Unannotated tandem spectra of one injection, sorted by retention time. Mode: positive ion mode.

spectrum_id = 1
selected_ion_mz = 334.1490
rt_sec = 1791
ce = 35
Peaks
(136.948, 100) / (179.985, 4) / (316.097, 3)

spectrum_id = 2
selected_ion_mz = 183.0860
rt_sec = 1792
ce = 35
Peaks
(68.966, 3) / (98.975, 3) / (111.020, 3) /
(129.021, 10) / (136.987, 3) / (141.887, 8) /
(146.954, 58) / (155.080, 3) / (164.944, 100)

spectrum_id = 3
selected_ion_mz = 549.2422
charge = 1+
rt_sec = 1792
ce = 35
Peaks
(167.147, 10) / (184.864, 4) / (221.126, 51) /
(281.069, 2) / (329.300, 4) / (347.034, 7) /
(364.911, 7) / (369.254, 3) / (382.845, 100) /
(387.112, 4) / (415.258, 4) / (513.286, 6) /
(527.416, 4) / (531.227, 11)

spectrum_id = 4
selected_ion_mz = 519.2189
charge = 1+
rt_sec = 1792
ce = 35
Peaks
(167.013, 100) / (172.986, 4) / (281.122, 3) /
(299.085, 8) / (317.077, 8) / (335.076, 20) /
(343.154, 3) / (353.085, 9) / (356.923, 3) /
(391.234, 3) / (397.240, 2) / (483.421, 8) /
(500.655, 4) / (501.301, 45)

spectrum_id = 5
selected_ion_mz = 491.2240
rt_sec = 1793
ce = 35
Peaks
(166.954, 100) / (197.000, 9) / (235.145, 5) /
(311.080, 8) / (324.329, 7) / (329.098, 47) /
(343.045, 6) / (358.782, 7) / (371.307, 6) /
(410.009, 8) / (431.184, 7) / (447.210, 12) /
(458.560, 7) / (473.329, 27)

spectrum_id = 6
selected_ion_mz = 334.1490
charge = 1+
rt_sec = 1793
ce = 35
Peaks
(137.003, 100) / (180.109, 3)

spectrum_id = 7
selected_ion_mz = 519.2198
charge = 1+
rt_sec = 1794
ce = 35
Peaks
(167.071, 100) / (172.911, 6) / (281.099, 5) /
(299.007, 15) / (317.097, 11) / (334.999, 23) /
(357.199, 4) / (360.696, 4) / (387.277, 3) /
(391.118, 4) / (473.114, 5) / (483.288, 7) /
(501.158, 25) / (502.209, 5)

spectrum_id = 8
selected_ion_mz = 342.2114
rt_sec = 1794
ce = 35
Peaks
(116.975, 10) / (134.909, 100) / (180.055, 4) /
(296.320, 11) / (297.000, 16) / (298.232, 2) /
(306.140, 3) / (323.093, 20) / (324.237, 54) /
(325.081, 4)

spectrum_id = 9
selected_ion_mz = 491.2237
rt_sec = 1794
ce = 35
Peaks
(144.822, 7) / (152.106, 6) / (162.914, 21) /
(167.029, 100) / (168.973, 9) / (311.193, 15) /
(324.705, 25) / (329.231, 29) / (343.204, 9) /
(354.968, 12) / (426.295, 10) / (447.283, 12) /
(455.218, 8) / (473.165, 47)

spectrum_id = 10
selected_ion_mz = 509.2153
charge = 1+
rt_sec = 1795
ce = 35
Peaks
(144.966, 10) / (167.059, 100) / (306.195, 5) /
(324.244, 11) / (324.871, 14) / (329.234, 5) /
(343.049, 5) / (347.215, 7) / (361.250, 8) /
(378.939, 6) / (390.979, 7) / (433.108, 4) /
(449.310, 6) / (491.021, 14)

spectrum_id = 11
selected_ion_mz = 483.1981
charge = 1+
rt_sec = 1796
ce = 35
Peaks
(167.094, 100) / (285.060, 4) / (313.275, 3) /
(321.102, 13) / (335.196, 2) / (465.014, 13) /
(474.296, 2)

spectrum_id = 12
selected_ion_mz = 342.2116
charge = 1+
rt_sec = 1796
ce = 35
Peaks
(116.843, 11) / (134.983, 100) / (162.992, 6) /
(179.937, 5) / (279.185, 3) / (323.124, 32) /
(324.188, 47) / (325.175, 3) / (332.958, 2)

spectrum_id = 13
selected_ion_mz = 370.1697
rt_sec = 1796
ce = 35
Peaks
(163.020, 10) / (166.023, 3) / (173.005, 8) /
(191.048, 26) / (208.164, 8) / (298.933, 30) /
(316.940, 29) / (323.909, 13) / (328.320, 13) /
(333.913, 14) / (334.919, 100) / (352.167, 41) /
(352.954, 58) / (361.251, 6)

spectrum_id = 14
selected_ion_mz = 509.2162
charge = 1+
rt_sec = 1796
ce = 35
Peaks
(144.918, 7) / (167.043, 100) / (261.264, 7) /
(306.818, 15) / (323.828, 7) / (324.906, 22) /
(329.049, 4) / (343.081, 16) / (347.051, 14) /
(361.192, 13) / (379.074, 11) / (391.357, 20) /
(445.094, 5) / (491.233, 29)

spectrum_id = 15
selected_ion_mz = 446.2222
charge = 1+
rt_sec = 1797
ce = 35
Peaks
(264.259, 15) / (296.312, 28) / (314.118, 41) /
(324.215, 23) / (355.380, 22) / (364.824, 26) /
(383.257, 20) / (400.236, 16) / (410.203, 24) /
(427.922, 100) / (428.730, 58) / (430.100, 22) /
(437.109, 22) / (438.668, 30)

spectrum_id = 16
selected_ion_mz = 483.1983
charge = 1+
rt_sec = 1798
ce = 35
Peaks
(166.961, 100) / (285.245, 6) / (303.080, 3) /
(307.231, 2) / (313.156, 3) / (317.072, 3) /
(321.209, 12) / (334.997, 6) / (351.212, 2) /
(447.143, 4) / (465.059, 17) / (465.707, 5) /
(474.102, 7)

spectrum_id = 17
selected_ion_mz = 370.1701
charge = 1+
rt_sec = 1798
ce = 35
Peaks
(173.081, 15) / (189.178, 4) / (190.243, 38) /
(191.086, 32) / (208.128, 9) / (298.795, 22) /
(316.952, 35) / (324.226, 13) / (334.301, 25) /
(335.126, 100) / (352.107, 49) / (352.763, 73) /
(353.414, 8) / (361.191, 4)

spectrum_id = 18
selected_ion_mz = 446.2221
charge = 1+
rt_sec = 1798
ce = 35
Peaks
(152.179, 49) / (266.904, 14) / (274.901, 11) /
(314.262, 81) / (358.338, 15) / (359.285, 12) /
(364.896, 10) / (370.018, 19) / (382.226, 12) /
(386.402, 12) / (428.404, 100) / (429.145, 18) /
(437.295, 10) / (438.500, 27)

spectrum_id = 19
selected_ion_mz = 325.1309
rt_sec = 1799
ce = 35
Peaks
(212.139, 3) / (249.087, 3) / (268.112, 100) /
(269.210, 38) / (307.227, 11)

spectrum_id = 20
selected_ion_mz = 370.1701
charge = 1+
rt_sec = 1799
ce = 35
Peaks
(192.104, 11) / (193.114, 7) / (259.184, 10) /
(269.879, 8) / (294.938, 100) / (326.216, 14) /
(336.061, 26) / (336.907, 11) / (352.302, 10) /
(353.356, 9) / (354.261, 52) / (354.981, 39) /
(356.195, 10) / (363.132, 23)

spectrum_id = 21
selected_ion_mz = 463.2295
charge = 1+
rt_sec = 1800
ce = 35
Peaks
(167.080, 100) / (168.083, 62) / (208.891, 2) /
(296.995, 5) / (312.089, 4) / (428.229, 4) /
(443.780, 3) / (446.380, 11)

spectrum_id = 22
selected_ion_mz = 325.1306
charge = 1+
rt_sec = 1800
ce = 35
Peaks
(212.174, 4) / (235.095, 2) / (249.190, 3) /
(268.118, 100) / (269.178, 42) / (307.167, 10)

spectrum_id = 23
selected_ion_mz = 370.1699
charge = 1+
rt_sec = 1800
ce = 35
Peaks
(115.065, 6) / (174.848, 5) / (192.097, 6) /
(222.843, 18) / (258.048, 10) / (259.050, 14) /
(279.250, 10) / (294.849, 86) / (300.129, 6) /
(326.018, 10) / (335.835, 15) / (354.182, 100) /
(354.932, 38) / (363.095, 29)

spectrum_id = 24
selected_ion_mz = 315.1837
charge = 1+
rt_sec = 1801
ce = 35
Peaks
(134.995, 14) / (135.948, 8) / (183.069, 10) /
(185.061, 13) / (239.156, 7) / (254.915, 10) /
(268.968, 7) / (271.076, 25) / (273.308, 10) /
(296.275, 30) / (297.137, 100) / (298.012, 17) /
(299.174, 8) / (300.228, 27)

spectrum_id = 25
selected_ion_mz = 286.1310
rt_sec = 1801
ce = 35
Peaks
(124.115, 10) / (142.069, 8) / (225.216, 8) /
(226.240, 7) / (239.999, 13) / (241.266, 15) /
(244.190, 12) / (253.038, 14) / (253.978, 45) /
(258.178, 7) / (267.114, 45) / (268.217, 100) /
(269.060, 14) / (271.303, 11)

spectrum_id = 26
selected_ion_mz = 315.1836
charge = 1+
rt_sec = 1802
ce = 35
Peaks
(135.044, 23) / (181.111, 17) / (253.052, 11) /
(269.289, 10) / (271.151, 37) / (273.244, 13) /
(279.284, 8) / (286.294, 10) / (296.362, 46) /
(297.229, 100) / (297.935, 37) / (299.248, 14) /
(300.228, 45) / (306.276, 8)

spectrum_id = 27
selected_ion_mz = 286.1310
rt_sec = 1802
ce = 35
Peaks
(123.007, 10) / (210.015, 8) / (226.185, 8) /
(230.064, 9) / (243.130, 12) / (244.278, 8) /
(250.147, 12) / (250.866, 12) / (254.187, 21) /
(255.136, 9) / (268.302, 100) / (269.004, 39) /
(271.233, 19) / (286.130, 19)

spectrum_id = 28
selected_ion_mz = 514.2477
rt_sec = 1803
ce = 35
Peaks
(333.021, 19) / (352.284, 28) / (380.224, 74) /
(383.209, 30) / (384.119, 34) / (428.472, 30) /
(440.378, 27) / (452.048, 31) / (463.087, 22) /
(469.941, 20) / (471.046, 23) / (483.563, 25) /
(496.018, 100) / (497.196, 43)

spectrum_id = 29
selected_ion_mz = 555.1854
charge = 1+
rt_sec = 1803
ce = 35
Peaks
(161.030, 3) / (162.966, 24) / (179.056, 3) /
(234.968, 5) / (253.033, 100) / (271.000, 76) /
(289.050, 28) / (307.115, 3) / (392.401, 3) /
(393.214, 3) / (519.205, 16) / (536.533, 6) /
(537.191, 84)

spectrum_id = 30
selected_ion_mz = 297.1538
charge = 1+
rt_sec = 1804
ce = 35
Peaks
(146.961, 4) / (149.006, 10) / (167.131, 6) /
(173.033, 4) / (176.935, 3) / (220.991, 3) /
(237.172, 9) / (239.090, 4) / (241.110, 3) /
(251.151, 20) / (255.085, 7) / (260.998, 4) /
(269.076, 7) / (279.153, 100)

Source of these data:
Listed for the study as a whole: Petroselinum crispum, blank sample
Acquired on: LTQ-FT (Thermo Fisher Scientific)
This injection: tissue: shoot; cultivar: Paramount; treatment: greenhouse grown, 15N labeled; organism: Petroselinum crispum
Dataset: LC-MS analysis of parsley
